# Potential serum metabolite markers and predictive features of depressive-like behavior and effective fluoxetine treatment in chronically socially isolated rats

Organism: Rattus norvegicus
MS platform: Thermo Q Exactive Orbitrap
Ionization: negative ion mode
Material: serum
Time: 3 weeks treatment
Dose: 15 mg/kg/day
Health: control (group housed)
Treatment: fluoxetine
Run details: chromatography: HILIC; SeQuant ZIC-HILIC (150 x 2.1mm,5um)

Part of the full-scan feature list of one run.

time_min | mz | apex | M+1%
2.00 | 276.0182 | 4.6e4 | -
2.05 | 257.0280 | 4.5e5 | 21
2.05 | 216.9449 | 3.2e5 | -
2.05 | 172.9555 | 2.9e5 | -
2.05 | 274.0391 | 1.4e5 | -
2.05 | 236.0963 | 1.0e5 | -
2.05 | 373.1325 | 7.9e4 | -
2.05 | 273.0016 | 5.1e4 | -
2.05 | 173.0827 | 4.6e4 | -
2.05 | 201.9977 | 4.5e4 | -
2.05 | 280.9203 | 2.8e4 | -
2.11 | 116.9865 | 1.4e5 | -
2.11 | 247.1187 | 8.3e4 | -
2.11 | 260.0596 | 4.1e4 | -
2.11 | 278.9234 | 3.2e4 | -
2.16 | 309.0074 | 1.0e5 | -
2.16 | 653.3014 | 7.3e4 | -
2.16 | 320.1170 | 7.3e4 | -
2.16 | 387.2026 | 4.9e4 | -
2.16 | 182.8751 | 2.5e4 | -
2.21 | 178.8813 | 5.7e5 | 4
2.21 | 157.9019 | 4.6e5 | -
2.21 | 216.9816 | 2.3e5 | -
2.21 | 74.0249 | 2.1e5 | -
2.21 | 187.0078 | 1.3e4 | -
2.27 | 137.0256 | 1.5e5 | -
2.27 | 190.0365 | 1.1e5 | -
2.27 | 251.0232 | 5.4e4 | -
2.27 | 199.8057 | 3.7e4 | -
2.32 | 258.0442 | 2.2e5 | -
2.32 | 96.9611 | 1.7e5 | -
2.32 | 99.0461 | 7.1e4 | -
2.32 | 248.0235 | 6.6e4 | -
2.32 | 144.0313 | 6.1e4 | -
2.38 | 135.0465 | 4.0e5 | -
2.38 | 119.0515 | 1.1e5 | -
2.38 | 190.0518 | 9.6e4 | -
2.38 | 290.1066 | 4.0e4 | -
2.38 | 206.9973 | 2.7e4 | -
2.38 | 218.1039 | 1.9e4 | -
